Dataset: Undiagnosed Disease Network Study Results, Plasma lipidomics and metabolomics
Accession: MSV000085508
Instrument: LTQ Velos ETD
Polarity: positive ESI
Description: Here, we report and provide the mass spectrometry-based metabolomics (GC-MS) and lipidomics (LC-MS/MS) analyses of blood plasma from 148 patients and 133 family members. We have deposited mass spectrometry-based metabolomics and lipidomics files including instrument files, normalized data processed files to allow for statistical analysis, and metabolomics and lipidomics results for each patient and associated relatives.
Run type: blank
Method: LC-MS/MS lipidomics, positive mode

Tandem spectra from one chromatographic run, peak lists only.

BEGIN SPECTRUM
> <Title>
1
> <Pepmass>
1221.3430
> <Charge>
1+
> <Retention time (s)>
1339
Mass	abundance %
355.1742	36
371.1874	29
429.4265	37
430.2025	93
1150.2336	28
1158.1014	44
1165.9777	35
1184.4708	47
1185.6929	100
1186.3796	77
END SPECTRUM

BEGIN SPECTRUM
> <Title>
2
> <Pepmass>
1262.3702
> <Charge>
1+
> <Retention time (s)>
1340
Mass	abundance %
906.5277	62
909.2114	33
947.8557	39
1015.8710	31
1116.6765	29
1186.6437	27
1191.8915	46
1202.8513	27
1205.1461	64
1245.8254	100
END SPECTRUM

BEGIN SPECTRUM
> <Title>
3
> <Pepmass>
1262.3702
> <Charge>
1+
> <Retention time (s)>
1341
Mass	abundance %
829.6193	25
838.0269	54
881.7668	33
944.6727	27
1031.5315	42
1199.9065	100
1208.9539	32
1221.6870	54
1243.8202	82
1244.9172	77
END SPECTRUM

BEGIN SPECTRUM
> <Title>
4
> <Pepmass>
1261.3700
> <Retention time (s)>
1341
Mass	abundance %
671.4642	44
926.8209	43
991.5394	71
1102.9634	39
1118.1958	62
1144.1426	57
1202.0269	66
1209.8097	38
1242.8029	100
1244.8901	50
END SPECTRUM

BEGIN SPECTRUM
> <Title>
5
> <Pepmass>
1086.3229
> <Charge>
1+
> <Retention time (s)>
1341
Mass	abundance %
281.0415	39
355.1094	100
356.1385	75
429.1098	56
430.1501	28
503.0810	34
504.0305	28
1038.1549	87
1052.2430	60
1069.7933	26
END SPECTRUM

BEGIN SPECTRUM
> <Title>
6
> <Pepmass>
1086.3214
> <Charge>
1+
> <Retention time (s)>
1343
Mass	abundance %
281.0442	24
340.9701	20
355.0020	100
429.1191	69
445.1337	18
502.9368	53
1036.7961	46
1037.3966	52
1051.1832	30
1067.8573	30
END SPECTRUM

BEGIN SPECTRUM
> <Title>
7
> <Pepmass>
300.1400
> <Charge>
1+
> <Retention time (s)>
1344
Mass	abundance %
111.0793	8
120.8643	8
194.1668	8
206.1896	5
215.1053	9
240.1509	5
241.1710	15
264.2804	10
282.1997	20
283.2243	100
END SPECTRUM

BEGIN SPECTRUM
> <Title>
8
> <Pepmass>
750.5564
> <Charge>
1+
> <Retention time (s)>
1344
Mass	abundance %
663.4040	48
689.8024	12
690.6880	13
692.5576	23
714.6555	13
715.6939	17
731.7466	17
732.6481	60
733.6140	19
750.5627	100
END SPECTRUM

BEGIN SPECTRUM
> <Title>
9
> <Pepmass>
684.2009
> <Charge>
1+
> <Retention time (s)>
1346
Mass	abundance %
149.0448	32
221.0843	47
225.0429	28
281.0511	19
285.0096	18
341.0175	100
355.0699	71
359.0285	77
400.9843	16
429.0883	40
END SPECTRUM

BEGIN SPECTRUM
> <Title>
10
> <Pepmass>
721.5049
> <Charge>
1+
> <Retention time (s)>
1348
Mass	abundance %
633.4582	20
636.3452	35
661.3503	95
663.3029	36
675.4813	19
685.4176	50
694.6651	18
702.6915	42
703.5338	100
704.4789	73
END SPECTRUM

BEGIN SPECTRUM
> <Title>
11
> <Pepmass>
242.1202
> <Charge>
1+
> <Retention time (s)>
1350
Mass	abundance %
119.0849	4
122.0783	4
136.8683	4
170.1595	7
180.9486	3
182.0294	100
183.0577	8
183.9818	13
223.1294	4
225.2236	21
END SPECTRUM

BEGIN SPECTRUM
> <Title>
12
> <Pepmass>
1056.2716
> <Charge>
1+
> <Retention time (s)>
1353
Mass	abundance %
340.9226	38
354.9457	100
356.0228	55
370.9713	76
372.0010	38
428.9983	40
429.9998	37
445.0244	48
446.0563	36
1039.5743	32
END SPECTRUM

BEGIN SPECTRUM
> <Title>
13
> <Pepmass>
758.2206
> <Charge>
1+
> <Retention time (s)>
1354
Mass	abundance %
149.0448	63
221.0844	52
225.0429	29
281.0512	100
299.0617	75
341.0177	73
355.0700	51
359.0286	56
415.0369	62
429.0886	19
END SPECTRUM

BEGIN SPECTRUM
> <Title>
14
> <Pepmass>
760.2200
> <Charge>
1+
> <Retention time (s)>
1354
Mass	abundance %
149.0448	91
221.0842	58
281.0510	100
282.0513	36
283.0483	44
299.0615	68
341.0174	56
343.0150	38
359.0285	42
417.0343	46
END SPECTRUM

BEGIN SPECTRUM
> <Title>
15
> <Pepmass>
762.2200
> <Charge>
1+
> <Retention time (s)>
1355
Mass	abundance %
149.0446	100
221.0840	48
281.0508	68
283.0482	80
299.0614	54
301.0587	63
343.0148	70
357.0673	48
361.0256	53
417.0341	56
END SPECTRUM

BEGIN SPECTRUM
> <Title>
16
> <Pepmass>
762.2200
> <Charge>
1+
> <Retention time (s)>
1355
Mass	abundance %
281.0313	69
282.0468	56
283.0359	100
284.0279	33
431.0638	56
432.1213	29
433.0703	39
505.0682	95
506.0933	61
507.0527	85
END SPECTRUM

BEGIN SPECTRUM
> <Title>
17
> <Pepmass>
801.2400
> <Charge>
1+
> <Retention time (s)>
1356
Mass	abundance %
439.2894	97
487.4301	37
601.6935	36
625.3712	40
665.3624	33
741.6372	100
754.8228	36
782.5704	66
783.6169	95
785.4062	46
END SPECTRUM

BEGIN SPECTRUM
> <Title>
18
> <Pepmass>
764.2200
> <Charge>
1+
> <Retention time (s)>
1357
Mass	abundance %
282.9894	100
283.9925	59
284.9962	46
432.0416	41
433.0166	53
505.0922	43
506.0841	58
507.0436	94
508.0399	56
509.0464	52
END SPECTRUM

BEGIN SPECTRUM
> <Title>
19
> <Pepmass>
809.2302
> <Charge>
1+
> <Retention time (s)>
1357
Mass	abundance %
623.3226	18
627.7732	19
748.8128	21
750.7562	13
751.6329	15
772.8672	19
773.4748	37
790.5455	100
791.5786	73
801.2725	14
END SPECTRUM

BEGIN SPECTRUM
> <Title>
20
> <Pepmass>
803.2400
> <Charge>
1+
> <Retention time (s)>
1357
Mass	abundance %
591.3265	61
685.5421	36
688.2233	39
743.5930	91
745.3401	42
750.5104	34
766.7264	40
784.7623	100
785.7751	76
786.6494	35
END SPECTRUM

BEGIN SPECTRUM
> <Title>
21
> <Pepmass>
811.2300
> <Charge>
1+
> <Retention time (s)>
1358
Mass	abundance %
561.2880	24
750.2823	32
751.5103	23
753.5517	21
774.4217	22
782.3173	21
785.3690	22
792.8104	85
793.5214	100
794.4655	24
END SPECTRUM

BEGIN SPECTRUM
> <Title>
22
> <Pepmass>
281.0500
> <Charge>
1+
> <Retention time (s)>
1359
Mass	abundance %
151.0580	36
153.1146	44
205.0509	26
206.0462	17
207.0486	100
239.1844	20
245.2616	24
263.2429	77
264.9629	69
266.9468	33
END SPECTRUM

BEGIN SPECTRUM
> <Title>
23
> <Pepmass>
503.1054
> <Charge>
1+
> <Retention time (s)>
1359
Mass	abundance %
147.0657	27
149.0449	100
221.0845	24
281.0514	82
299.0619	68
326.9660	26
341.0179	22
344.9766	40
359.0289	16
415.0371	52
END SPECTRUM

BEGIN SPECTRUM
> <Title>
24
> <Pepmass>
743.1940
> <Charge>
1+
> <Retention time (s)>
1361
Mass	abundance %
461.2774	24
473.2635	69
491.2970	39
507.2222	21
683.6183	16
701.5742	18
707.5931	19
708.5084	43
724.5059	37
725.5773	100
END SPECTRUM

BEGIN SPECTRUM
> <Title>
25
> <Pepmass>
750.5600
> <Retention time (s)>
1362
Mass	abundance %
663.3683	93
665.3613	19
689.5356	20
690.4868	38
692.5212	24
709.3602	18
715.5428	43
731.7113	37
732.5779	100
733.5620	47
END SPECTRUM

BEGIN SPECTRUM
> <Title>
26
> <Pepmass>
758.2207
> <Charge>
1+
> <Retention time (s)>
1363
Mass	abundance %
149.0448	63
221.0843	51
225.0429	30
281.0511	100
299.0616	75
341.0175	70
355.0699	48
359.0285	54
415.0367	60
429.0883	20
END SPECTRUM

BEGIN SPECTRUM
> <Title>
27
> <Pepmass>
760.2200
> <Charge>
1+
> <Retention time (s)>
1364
Mass	abundance %
149.0447	86
221.0841	59
281.0507	100
283.0480	44
299.0614	69
301.0591	39
341.0174	51
343.0157	41
359.0286	42
417.0354	53
END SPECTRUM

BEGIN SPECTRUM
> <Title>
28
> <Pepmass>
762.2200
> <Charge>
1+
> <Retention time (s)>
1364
Mass	abundance %
149.0446	100
221.0843	55
281.0506	71
283.0483	84
299.0614	55
301.0588	77
343.0153	73
357.0666	56
361.0256	67
417.0333	63
END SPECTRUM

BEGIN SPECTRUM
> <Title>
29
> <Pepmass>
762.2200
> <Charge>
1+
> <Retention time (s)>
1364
Mass	abundance %
281.0821	49
282.0964	53
283.0519	89
284.0568	33
285.0521	31
431.1871	70
433.0983	32
505.1281	71
506.1100	63
507.1345	100
END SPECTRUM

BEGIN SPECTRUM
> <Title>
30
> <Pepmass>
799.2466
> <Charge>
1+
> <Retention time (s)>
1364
Mass	abundance %
294.9881	22
492.2724	22
547.3095	85
563.2639	36
653.4780	29
739.6870	31
749.5487	20
765.4715	49
780.7819	38
781.6679	100
END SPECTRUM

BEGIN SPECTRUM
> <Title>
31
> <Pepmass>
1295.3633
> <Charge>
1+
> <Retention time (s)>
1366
Mass	abundance %
341.0517	12
343.2955	21
355.1483	27
356.1413	20
357.1758	11
429.1307	25
430.0961	19
431.2126	15
1260.4636	100
1261.3505	92
END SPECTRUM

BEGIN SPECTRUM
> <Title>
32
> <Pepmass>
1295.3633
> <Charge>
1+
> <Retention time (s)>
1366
Mass	abundance %
281.1289	19
324.9879	8
355.0449	27
429.0310	18
430.0001	10
503.0994	25
504.2283	12
577.4561	9
1259.0757	21
1260.1785	100
END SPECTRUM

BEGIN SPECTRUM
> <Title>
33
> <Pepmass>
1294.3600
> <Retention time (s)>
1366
Mass	abundance %
281.0761	24
340.9512	42
355.1210	75
369.2030	18
429.0033	79
445.0364	16
503.1577	28
1257.1466	17
1258.3462	59
1259.2090	100
END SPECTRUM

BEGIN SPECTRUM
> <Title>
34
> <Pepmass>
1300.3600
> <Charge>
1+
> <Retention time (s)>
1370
Mass	abundance %
118.9126	90
129.0315	82
140.8660	91
171.0736	95
257.7683	89
340.8824	83
367.1639	78
620.1691	77
873.2225	82
957.6368	100
END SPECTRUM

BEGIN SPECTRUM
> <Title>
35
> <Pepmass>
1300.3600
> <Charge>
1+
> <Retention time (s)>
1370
Mass	abundance %
328.8914	28
433.1148	48
506.0504	25
1097.8204	30
1238.0703	31
1244.9984	25
1265.1981	100
1282.6388	45
END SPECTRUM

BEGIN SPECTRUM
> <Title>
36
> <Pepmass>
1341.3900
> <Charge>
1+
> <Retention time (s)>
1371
Mass	abundance %
461.0579	15
509.2152	18
786.2137	17
1119.1498	28
1159.3003	21
1269.8929	15
1304.3123	22
1322.4768	18
1324.0137	100
1325.2285	53
END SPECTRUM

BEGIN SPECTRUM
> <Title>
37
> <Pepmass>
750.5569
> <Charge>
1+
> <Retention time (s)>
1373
Mass	abundance %
663.3246	71
687.4776	25
690.1797	76
692.3002	31
709.6125	16
714.6093	29
715.5807	34
731.6082	18
732.4608	100
733.5502	28
END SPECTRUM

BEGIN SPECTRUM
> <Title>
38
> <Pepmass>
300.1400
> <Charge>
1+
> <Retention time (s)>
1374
Mass	abundance %
154.0634	31
210.1495	13
240.2895	30
254.2468	36
265.0961	28
268.0468	12
281.1883	13
282.2632	29
283.2071	100
300.1399	19
END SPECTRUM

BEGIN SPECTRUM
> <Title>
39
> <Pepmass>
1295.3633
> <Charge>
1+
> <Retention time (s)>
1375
Mass	abundance %
340.9773	12
343.0033	14
355.0023	47
428.9778	12
430.1504	15
505.0038	18
519.0493	18
957.8511	13
1238.7926	11
1261.0173	100
END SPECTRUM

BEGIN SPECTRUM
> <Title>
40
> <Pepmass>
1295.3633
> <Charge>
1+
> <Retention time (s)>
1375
Mass	abundance %
280.9633	24
341.1053	18
354.9973	36
429.1606	36
962.5421	22
1043.6920	30
1107.8765	24
1235.9850	32
1257.9515	16
1260.1823	100
END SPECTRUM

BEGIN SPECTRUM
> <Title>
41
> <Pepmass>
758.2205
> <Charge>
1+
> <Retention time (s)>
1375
Mass	abundance %
147.0656	19
149.0448	74
221.0842	51
225.0428	32
281.0511	100
299.0615	79
341.0175	70
355.0699	45
359.0284	58
415.0367	51
END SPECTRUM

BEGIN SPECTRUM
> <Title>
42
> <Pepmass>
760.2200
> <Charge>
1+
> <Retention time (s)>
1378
Mass	abundance %
149.0448	100
221.0845	60
281.0511	95
282.0513	40
283.0483	46
299.0617	66
341.0176	58
343.0154	41
359.0284	38
417.0345	52
END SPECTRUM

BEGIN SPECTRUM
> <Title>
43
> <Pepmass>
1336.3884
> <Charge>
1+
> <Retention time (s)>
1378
Mass	abundance %
642.0108	100
701.3604	43
1111.2246	41
1135.1318	87
1259.4473	54
1274.7158	43
1276.9653	89
1289.7921	44
1296.7013	89
1321.8136	99
END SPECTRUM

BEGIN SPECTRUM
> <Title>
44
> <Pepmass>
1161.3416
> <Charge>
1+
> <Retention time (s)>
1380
Mass	abundance %
369.1142	51
419.0964	46
854.4777	50
943.7913	45
956.1603	68
1077.6907	69
1102.1521	47
1126.2725	49
1134.1765	75
1143.9934	100
END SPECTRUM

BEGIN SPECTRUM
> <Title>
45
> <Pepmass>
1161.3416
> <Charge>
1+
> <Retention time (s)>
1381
Mass	abundance %
716.3876	27
897.6282	62
909.4133	31
936.2048	29
943.0170	31
1028.7128	29
1102.8660	30
1126.5540	28
1142.6078	74
1143.6445	100
END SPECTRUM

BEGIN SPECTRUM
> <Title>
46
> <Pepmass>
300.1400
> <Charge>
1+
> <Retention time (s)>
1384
Mass	abundance %
123.9018	45
137.0730	32
167.9000	42
182.1884	26
186.0758	36
212.1662	37
240.2221	69
258.1786	44
278.1858	30
283.2705	100
END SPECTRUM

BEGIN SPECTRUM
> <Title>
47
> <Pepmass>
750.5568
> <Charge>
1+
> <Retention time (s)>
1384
Mass	abundance %
663.4808	71
687.1842	22
689.3250	55
690.3957	59
692.2944	38
714.6870	26
715.5565	64
731.7335	35
732.6155	100
733.5946	78
END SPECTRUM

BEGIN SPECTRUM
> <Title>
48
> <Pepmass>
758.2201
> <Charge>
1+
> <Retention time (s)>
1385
Mass	abundance %
149.0449	65
221.0844	51
225.0429	30
281.0512	100
299.0617	74
341.0176	77
355.0701	50
359.0286	58
415.0370	63
429.0887	21
END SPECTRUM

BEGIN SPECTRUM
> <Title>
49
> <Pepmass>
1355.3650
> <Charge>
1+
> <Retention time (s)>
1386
Mass	abundance %
355.2291	83
356.1083	85
371.1286	60
460.9526	100
565.0972	57
580.4407	54
1028.4351	63
1095.1294	57
1318.0975	58
1339.1646	90
END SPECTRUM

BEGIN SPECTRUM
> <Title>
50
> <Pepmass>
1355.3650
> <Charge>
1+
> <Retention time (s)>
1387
Mass	abundance %
341.0087	44
355.0338	76
371.1957	45
401.0566	33
429.1225	47
489.9472	47
564.0416	35
653.5334	36
1319.9569	100
1337.7028	38
END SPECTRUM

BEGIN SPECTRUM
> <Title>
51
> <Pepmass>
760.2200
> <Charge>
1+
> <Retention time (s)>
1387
Mass	abundance %
149.0448	100
221.0842	53
281.0511	91
283.0488	37
299.0616	71
341.0176	52
343.0160	42
355.0704	38
359.0283	44
417.0348	42
END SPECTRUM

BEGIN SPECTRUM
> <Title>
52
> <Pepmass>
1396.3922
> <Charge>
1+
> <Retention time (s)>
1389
Mass	abundance %
828.9506	33
952.7310	40
1246.3130	37
1280.5604	33
1309.0900	39
1332.9351	39
1337.3397	100
1348.9061	47
1379.0760	55
1380.0084	84
END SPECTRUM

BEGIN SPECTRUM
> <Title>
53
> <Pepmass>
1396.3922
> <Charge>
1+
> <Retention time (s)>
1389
Mass	abundance %
982.9778	25
1151.7275	24
1175.9495	31
1228.8798	34
1308.1378	22
1336.9382	35
1352.5687	28
1353.8027	24
1377.9401	100
1378.9974	42
END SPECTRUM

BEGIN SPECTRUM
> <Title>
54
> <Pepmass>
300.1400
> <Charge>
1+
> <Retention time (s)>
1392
Mass	abundance %
111.0824	23
114.0128	14
156.1072	16
207.0623	18
215.1171	32
227.2598	15
240.1127	20
265.3056	36
282.2757	96
283.1959	100
END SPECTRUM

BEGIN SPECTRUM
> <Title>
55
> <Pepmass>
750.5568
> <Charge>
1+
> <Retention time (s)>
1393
Mass	abundance %
626.6128	17
663.3914	35
664.8601	21
687.5928	18
690.4782	19
692.3648	18
715.5928	43
731.7523	47
732.5126	100
733.5378	48
END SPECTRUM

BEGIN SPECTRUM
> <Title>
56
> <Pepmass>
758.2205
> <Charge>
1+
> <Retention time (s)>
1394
Mass	abundance %
149.0449	67
221.0844	48
225.0430	29
281.0512	100
299.0617	78
341.0177	72
355.0700	52
359.0287	58
415.0369	66
429.0890	20
END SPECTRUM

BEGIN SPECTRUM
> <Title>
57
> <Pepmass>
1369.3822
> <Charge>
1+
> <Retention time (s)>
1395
Mass	abundance %
340.9990	15
355.0340	26
357.0757	9
429.0407	31
430.0234	14
431.0952	9
503.0721	13
577.0731	8
1334.4513	42
1335.2274	100
END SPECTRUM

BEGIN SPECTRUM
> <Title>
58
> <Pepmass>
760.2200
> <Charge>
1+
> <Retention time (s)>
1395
Mass	abundance %
149.0449	100
221.0844	61
225.0429	41
281.0512	92
283.0487	46
299.0617	76
341.0177	65
343.0162	46
359.0286	51
417.0341	41
END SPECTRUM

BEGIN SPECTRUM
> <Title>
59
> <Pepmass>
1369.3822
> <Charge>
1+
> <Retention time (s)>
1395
Mass	abundance %
324.9965	14
340.9541	29
342.0419	14
355.0896	51
356.1098	14
429.1376	57
430.1534	17
503.1729	22
1333.6437	49
1334.2955	100
END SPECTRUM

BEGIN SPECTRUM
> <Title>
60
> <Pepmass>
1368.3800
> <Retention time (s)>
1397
Mass	abundance %
281.1115	15
324.9787	13
340.9448	16
355.0875	76
429.0510	99
445.0792	18
503.0027	39
1331.4082	16
1332.3390	33
1333.2487	100
END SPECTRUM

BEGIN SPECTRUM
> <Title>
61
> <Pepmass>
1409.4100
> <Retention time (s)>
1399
Mass	abundance %
516.0242	52
1095.1443	97
1187.2263	38
1232.5361	47
1323.9835	47
1363.2089	65
1375.2682	56
1390.8849	41
1391.9418	51
1394.2369	100
END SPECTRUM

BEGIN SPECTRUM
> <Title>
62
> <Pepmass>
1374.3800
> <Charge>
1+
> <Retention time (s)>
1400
Mass	abundance %
345.0916	81
397.7682	85
431.1847	84
693.5739	78
772.2918	76
791.1281	79
876.6094	80
1167.6935	80
1221.0444	100
1320.2052	79
END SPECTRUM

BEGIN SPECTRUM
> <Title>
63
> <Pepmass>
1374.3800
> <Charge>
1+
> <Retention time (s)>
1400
Mass	abundance %
431.0366	40
433.0655	17
1039.9241	15
1098.0808	15
1186.2213	28
1315.7937	33
1338.5333	52
1339.3518	100
1356.0551	41
1357.0984	32
END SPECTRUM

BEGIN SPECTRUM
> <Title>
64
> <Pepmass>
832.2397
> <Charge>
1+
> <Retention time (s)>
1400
Mass	abundance %
149.0449	32
221.0845	47
225.0430	18
281.0513	46
285.0098	21
299.0617	34
341.0177	25
355.0701	100
359.0286	20
415.0370	25
END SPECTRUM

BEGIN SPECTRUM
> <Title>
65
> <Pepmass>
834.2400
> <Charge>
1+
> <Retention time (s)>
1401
Mass	abundance %
149.0448	56
221.0844	69
225.0430	27
281.0512	54
285.0096	27
299.0616	42
341.0173	24
355.0700	100
356.0705	50
357.0676	74
END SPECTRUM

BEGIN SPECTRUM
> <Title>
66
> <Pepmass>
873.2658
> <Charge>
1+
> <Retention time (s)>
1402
Mass	abundance %
309.3134	48
784.5686	21
812.7545	62
813.7947	53
826.6288	54
827.4913	30
836.8602	42
854.6816	100
855.6172	75
856.4893	32
END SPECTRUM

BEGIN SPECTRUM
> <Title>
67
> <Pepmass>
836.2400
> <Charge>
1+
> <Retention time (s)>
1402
Mass	abundance %
149.0448	51
221.0844	56
223.0807	31
281.0512	37
283.0484	39
301.0590	29
355.0700	55
356.0704	53
357.0677	100
358.0678	34
END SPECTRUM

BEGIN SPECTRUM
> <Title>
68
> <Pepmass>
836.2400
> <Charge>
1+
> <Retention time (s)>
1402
Mass	abundance %
280.9609	19
281.9466	13
282.9644	21
354.9950	56
356.0103	55
356.9821	100
357.9725	41
358.9681	32
430.9841	14
505.0322	15
END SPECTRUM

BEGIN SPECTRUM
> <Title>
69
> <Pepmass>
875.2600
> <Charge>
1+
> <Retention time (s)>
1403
Mass	abundance %
212.7504	26
339.1875	26
615.2650	33
771.5079	26
815.2692	41
822.5458	35
837.2792	27
838.6268	22
839.7869	26
856.7263	100
END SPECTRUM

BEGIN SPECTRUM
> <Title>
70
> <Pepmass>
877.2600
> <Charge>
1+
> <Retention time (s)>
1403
Mass	abundance %
237.2572	16
588.1203	20
685.5983	37
732.4239	28
795.3543	18
816.8054	18
841.4799	100
851.6495	17
859.4962	82
860.7006	25
END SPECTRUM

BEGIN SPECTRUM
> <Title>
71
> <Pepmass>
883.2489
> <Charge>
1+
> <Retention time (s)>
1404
Mass	abundance %
788.6093	22
795.6951	59
821.8174	24
823.6276	64
825.8777	35
852.5520	35
853.5823	42
864.8152	87
865.7538	100
866.7717	35
END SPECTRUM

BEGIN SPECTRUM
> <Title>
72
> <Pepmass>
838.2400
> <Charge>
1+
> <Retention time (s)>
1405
Mass	abundance %
283.0089	25
284.0365	14
355.0521	26
356.0243	36
357.0376	100
358.0381	67
359.0371	76
360.0185	24
507.0632	13
838.2488	37
END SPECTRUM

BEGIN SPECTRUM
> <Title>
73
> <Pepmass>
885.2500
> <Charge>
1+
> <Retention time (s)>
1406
Mass	abundance %
727.5969	20
796.6802	18
822.9229	22
826.6597	18
838.8240	18
854.5792	46
866.9542	100
867.8740	18
868.7960	21
873.3165	27
END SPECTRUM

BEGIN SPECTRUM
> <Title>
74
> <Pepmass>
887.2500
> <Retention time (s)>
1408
Mass	abundance %
796.7806	9
797.6589	5
826.8619	8
827.6596	11
829.6235	5
851.3102	11
857.8116	6
868.6768	100
869.5949	88
870.6043	7
END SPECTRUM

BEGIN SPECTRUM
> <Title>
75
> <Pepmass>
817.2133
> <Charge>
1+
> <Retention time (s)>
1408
Mass	abundance %
144.8909	12
333.7135	13
430.3885	16
475.1408	12
546.6482	16
694.4373	14
798.5799	100
799.5660	36
END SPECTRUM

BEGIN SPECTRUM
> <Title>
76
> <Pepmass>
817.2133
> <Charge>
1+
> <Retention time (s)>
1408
Mass	abundance %
629.3950	11
687.4478	14
742.8764	7
756.5513	14
757.6108	25
758.7090	9
759.7479	5
798.5310	100
799.6525	85
800.5677	23
END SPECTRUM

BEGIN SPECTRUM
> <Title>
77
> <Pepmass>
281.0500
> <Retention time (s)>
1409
Mass	abundance %
149.1665	28
151.0581	16
205.1859	14
206.1992	30
207.1794	66
221.1849	16
223.2047	16
235.2361	17
245.2638	29
263.2141	100
END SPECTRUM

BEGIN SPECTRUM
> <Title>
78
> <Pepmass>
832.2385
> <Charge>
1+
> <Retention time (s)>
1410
Mass	abundance %
149.0448	33
221.0842	46
225.0426	18
281.0510	47
285.0097	21
299.0615	35
341.0172	25
355.0697	100
359.0282	20
415.0367	25
END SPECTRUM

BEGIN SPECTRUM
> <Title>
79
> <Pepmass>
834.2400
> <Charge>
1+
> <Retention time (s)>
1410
Mass	abundance %
149.0447	50
221.0841	61
281.0507	51
282.0507	23
285.0092	23
299.0615	42
341.0172	29
355.0697	100
356.0701	47
357.0675	65
END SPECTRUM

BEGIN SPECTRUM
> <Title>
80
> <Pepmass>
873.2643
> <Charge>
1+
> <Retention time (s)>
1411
Mass	abundance %
309.2968	67
669.7825	56
699.6290	44
727.6477	54
746.7256	74
808.6544	90
812.5381	61
843.5339	74
854.8624	100
855.8434	73
END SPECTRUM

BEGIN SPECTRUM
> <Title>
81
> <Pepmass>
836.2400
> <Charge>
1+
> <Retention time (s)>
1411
Mass	abundance %
149.0447	52
221.0843	53
281.0503	38
283.0488	38
301.0588	30
355.0694	53
356.0703	42
357.0674	100
358.0666	35
359.0635	27
END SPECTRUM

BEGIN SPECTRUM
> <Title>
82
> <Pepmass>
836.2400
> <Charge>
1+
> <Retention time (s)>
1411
Mass	abundance %
283.0860	24
355.0469	51
356.0626	54
357.0663	100
358.0756	46
359.0661	26
431.0632	19
432.1206	13
505.1165	13
507.2181	13
END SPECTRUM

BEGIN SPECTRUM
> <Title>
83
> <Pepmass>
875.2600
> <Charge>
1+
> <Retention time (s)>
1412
Mass	abundance %
413.2418	35
564.0634	55
727.7021	49
800.8848	46
815.9592	30
816.9409	71
839.7403	70
856.7476	56
857.7251	100
858.7900	71
END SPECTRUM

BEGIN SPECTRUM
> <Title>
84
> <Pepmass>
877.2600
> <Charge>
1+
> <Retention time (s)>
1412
Mass	abundance %
282.1534	39
465.1615	48
618.6842	29
787.7244	44
845.6637	31
850.6046	33
851.3048	28
858.7338	32
859.6989	100
860.6378	60
END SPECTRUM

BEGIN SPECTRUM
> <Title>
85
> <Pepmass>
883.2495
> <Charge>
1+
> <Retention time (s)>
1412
Mass	abundance %
209.9787	84
218.8938	84
416.3699	88
420.1070	79
432.2408	93
459.8506	100
515.9007	86
615.9585	100
668.9752	81
866.5943	80
END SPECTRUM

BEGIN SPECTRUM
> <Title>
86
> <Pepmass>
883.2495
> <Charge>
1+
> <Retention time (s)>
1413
Mass	abundance %
795.6813	24
821.8575	17
823.7045	38
824.7572	15
825.7961	12
837.2270	12
847.0300	16
853.5103	34
864.7488	95
865.7471	100
END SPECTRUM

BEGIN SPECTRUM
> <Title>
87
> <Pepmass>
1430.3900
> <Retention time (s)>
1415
Mass	abundance %
428.9529	67
430.9643	40
478.2615	30
502.9995	30
503.9601	29
977.4182	32
1077.3141	69
1372.2166	33
1394.2772	40
1412.0789	100
END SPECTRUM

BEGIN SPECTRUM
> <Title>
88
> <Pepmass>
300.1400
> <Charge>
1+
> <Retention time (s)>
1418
Mass	abundance %
112.0430	8
176.9725	5
196.0052	7
205.2613	5
211.2487	11
238.1707	14
245.1029	6
272.1201	10
282.2535	100
283.2775	84
END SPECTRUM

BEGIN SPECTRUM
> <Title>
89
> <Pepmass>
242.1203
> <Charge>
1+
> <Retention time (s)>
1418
Mass	abundance %
112.0082	3
169.1434	5
182.0105	100
183.1443	10
196.1847	5
197.2037	4
200.0623	11
223.2154	3
224.1547	30
225.1056	6
END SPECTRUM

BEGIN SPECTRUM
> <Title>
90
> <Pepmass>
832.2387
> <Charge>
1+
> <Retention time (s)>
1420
Mass	abundance %
149.0448	33
221.0843	47
225.0428	16
281.0511	46
285.0097	21
299.0617	34
341.0175	26
355.0699	100
359.0285	18
415.0368	26
END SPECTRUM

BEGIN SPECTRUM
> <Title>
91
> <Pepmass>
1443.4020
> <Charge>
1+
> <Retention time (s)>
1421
Mass	abundance %
341.0871	10
341.8867	12
355.0356	15
356.1016	17
428.9559	23
430.0875	18
431.0984	22
502.9547	10
1407.8606	15
1409.0165	100
END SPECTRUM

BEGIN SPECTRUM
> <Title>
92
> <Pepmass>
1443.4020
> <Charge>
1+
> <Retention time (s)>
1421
Mass	abundance %
340.9068	22
354.9964	35
356.0116	29
428.9194	49
430.0472	17
445.0708	13
445.9472	13
503.1051	27
1407.6223	96
1408.3206	100
END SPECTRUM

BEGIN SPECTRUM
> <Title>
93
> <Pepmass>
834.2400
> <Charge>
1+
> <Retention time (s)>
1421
Mass	abundance %
149.0448	51
221.0844	69
225.0432	26
281.0515	51
285.0095	26
299.0616	43
341.0179	22
355.0700	100
356.0707	44
357.0676	70
END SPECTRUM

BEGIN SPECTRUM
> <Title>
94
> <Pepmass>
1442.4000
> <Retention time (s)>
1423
Mass	abundance %
340.9307	10
354.9501	57
371.0594	11
415.0293	12
429.0054	51
445.0627	19
503.1007	27
1404.8346	13
1405.9572	24
1407.0029	100
END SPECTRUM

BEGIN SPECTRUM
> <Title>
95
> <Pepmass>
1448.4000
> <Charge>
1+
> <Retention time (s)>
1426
Mass	abundance %
106.9892	87
263.0664	88
531.8363	88
598.0817	87
617.7360	89
814.8250	87
925.2235	100
1145.4648	87
1161.0792	96
1417.4695	90
END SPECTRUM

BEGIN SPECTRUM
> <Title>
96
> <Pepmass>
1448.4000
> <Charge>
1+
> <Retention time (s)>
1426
Mass	abundance %
341.2645	31
431.1529	23
447.0422	26
951.2234	22
1312.3511	37
1331.3088	33
1394.1273	21
1412.4221	83
1413.1316	100
1431.2759	28
END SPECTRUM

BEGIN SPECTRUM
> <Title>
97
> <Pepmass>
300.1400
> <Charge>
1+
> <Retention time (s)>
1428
Mass	abundance %
144.0812	26
173.1852	17
206.0875	24
212.0371	53
214.2661	28
240.0955	18
241.1047	17
264.1300	24
282.1322	100
283.2916	97
END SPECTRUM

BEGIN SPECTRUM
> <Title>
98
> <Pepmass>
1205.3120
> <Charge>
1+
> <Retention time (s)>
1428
Mass	abundance %
268.9709	34
281.0027	64
341.0575	33
355.1557	77
371.0502	65
430.1470	47
1146.4154	40
1162.3040	46
1183.4734	43
1187.9050	100
END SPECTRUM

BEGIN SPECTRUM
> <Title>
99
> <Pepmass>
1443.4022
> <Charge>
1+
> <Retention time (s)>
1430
Mass	abundance %
340.9202	20
355.1830	31
429.0583	31
989.6917	26
1033.7213	19
1329.7411	24
1384.0681	20
1385.5648	29
1408.2485	31
1409.2018	100
END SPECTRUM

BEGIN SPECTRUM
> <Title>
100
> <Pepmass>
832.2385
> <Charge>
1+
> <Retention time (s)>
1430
Mass	abundance %
149.0448	32
221.0843	48
225.0427	18
281.0511	46
285.0096	21
299.0614	34
341.0175	25
355.0698	100
359.0284	20
415.0366	23
END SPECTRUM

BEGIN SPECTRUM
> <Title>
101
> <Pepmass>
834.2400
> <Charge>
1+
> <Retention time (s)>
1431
Mass	abundance %
149.0446	59
221.0841	68
225.0426	25
281.0508	54
299.0613	48
341.0177	25
355.0695	100
356.0704	46
357.0670	63
359.0277	22
END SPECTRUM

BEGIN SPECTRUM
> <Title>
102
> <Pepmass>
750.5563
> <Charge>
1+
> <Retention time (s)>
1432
Mass	abundance %
663.4425	34
665.4310	14
687.4747	20
690.6210	24
692.5567	31
714.3755	20
715.5453	48
731.6406	41
732.5179	100
733.5461	31
END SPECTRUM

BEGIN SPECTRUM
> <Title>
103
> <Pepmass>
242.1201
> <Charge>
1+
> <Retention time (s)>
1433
Mass	abundance %
142.1097	6
169.0112	10
181.9677	100
183.0377	12
184.1842	4
200.0449	8
200.8545	4
223.2739	5
224.1896	23
225.1962	12
END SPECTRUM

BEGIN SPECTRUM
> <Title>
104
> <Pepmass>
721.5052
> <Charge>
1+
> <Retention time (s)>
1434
Mass	abundance %
123.0416	86
181.0815	58
195.0990	67
201.9230	50
371.1654	81
372.1656	87
527.7653	65
549.3131	74
605.3809	89
667.4799	100
END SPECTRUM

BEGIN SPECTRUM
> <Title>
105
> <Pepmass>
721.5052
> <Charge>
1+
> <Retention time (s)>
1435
Mass	abundance %
591.2623	17
595.3524	18
636.1038	39
660.3933	22
661.4576	52
663.5092	14
685.5463	48
702.4174	34
703.5316	100
704.4100	50
END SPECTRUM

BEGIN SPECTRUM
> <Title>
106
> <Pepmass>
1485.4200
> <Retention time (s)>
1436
Mass	abundance %
1033.2657	45
1048.1519	20
1163.6979	33
1244.8636	20
1421.7659	29
1449.1982	66
1450.6979	16
1453.4834	30
1454.7825	18
1466.9188	100
END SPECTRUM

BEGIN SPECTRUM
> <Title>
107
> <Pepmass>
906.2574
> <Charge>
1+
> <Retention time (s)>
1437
Mass	abundance %
149.0448	55
221.0843	70
225.0426	42
281.0511	55
285.0091	27
299.0613	34
341.0172	80
355.0698	100
359.0284	63
429.0879	27
END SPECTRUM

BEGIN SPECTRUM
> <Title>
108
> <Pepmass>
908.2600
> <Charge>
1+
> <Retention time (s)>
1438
Mass	abundance %
149.0451	80
221.0847	100
225.0433	56
281.0516	62
341.0182	79
343.0162	46
355.0707	95
356.0710	60
357.0682	61
359.0290	60
END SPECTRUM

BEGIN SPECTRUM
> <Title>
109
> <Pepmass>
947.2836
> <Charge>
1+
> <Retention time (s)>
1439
Mass	abundance %
358.2718	28
605.6141	23
637.6893	25
832.8647	25
870.0165	40
887.5131	53
910.7770	36
912.8121	30
929.7138	100
930.4055	28
END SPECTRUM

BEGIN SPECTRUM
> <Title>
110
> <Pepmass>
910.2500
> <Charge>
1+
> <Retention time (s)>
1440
Mass	abundance %
149.0448	89
221.0842	90
225.0427	56
281.0508	56
341.0175	55
343.0149	78
355.0695	70
356.0703	56
357.0672	100
361.0260	62
END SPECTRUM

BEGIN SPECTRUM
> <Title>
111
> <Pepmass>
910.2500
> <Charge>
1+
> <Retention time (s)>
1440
Mass	abundance %
341.0699	20
342.9066	25
354.9818	26
355.9778	33
356.9651	44
429.0162	39
430.0154	53
430.9863	100
431.9726	47
432.9647	45
END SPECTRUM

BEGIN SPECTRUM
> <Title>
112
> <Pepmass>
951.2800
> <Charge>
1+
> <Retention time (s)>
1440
Mass	abundance %
285.0179	29
372.2311	40
823.8672	53
860.5195	48
891.7861	42
892.9348	45
912.0637	30
932.5591	43
933.8088	100
937.0231	29
END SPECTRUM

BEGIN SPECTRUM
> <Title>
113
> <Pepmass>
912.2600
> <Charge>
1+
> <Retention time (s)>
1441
Mass	abundance %
149.0449	100
221.0846	80
223.0809	64
283.0491	46
343.0149	97
356.0712	48
357.0670	99
358.0676	68
359.0628	46
361.0266	57
END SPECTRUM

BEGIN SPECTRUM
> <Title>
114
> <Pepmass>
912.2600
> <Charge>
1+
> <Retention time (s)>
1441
Mass	abundance %
342.9677	31
356.0700	25
357.0409	65
358.0342	37
359.0324	39
430.0571	40
431.0305	100
432.0460	87
433.0342	89
434.0309	37
END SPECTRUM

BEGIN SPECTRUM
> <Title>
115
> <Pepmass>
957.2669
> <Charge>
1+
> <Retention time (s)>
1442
Mass	abundance %
641.5310	20
869.9902	21
896.6508	49
897.6031	47
898.7020	24
910.5972	39
911.4933	69
920.8167	21
938.6777	100
939.6899	86
END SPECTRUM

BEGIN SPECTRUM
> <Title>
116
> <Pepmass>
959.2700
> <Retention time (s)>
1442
Mass	abundance %
480.9966	16
721.5400	28
733.7515	12
868.5392	12
875.1209	15
896.9199	17
915.4338	11
940.7637	93
941.5831	100
943.2482	33
END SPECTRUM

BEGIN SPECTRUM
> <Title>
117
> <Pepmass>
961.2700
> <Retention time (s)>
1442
Mass	abundance %
925.6564	38
926.7628	21
942.9441	14
943.8093	100
944.8847	51
945.7075	3
END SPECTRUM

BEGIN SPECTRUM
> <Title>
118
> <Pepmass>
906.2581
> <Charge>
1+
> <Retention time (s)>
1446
Mass	abundance %
149.0447	47
221.0842	68
225.0427	38
281.0510	52
285.0095	34
299.0613	38
341.0173	79
355.0698	100
359.0285	62
429.0884	32
END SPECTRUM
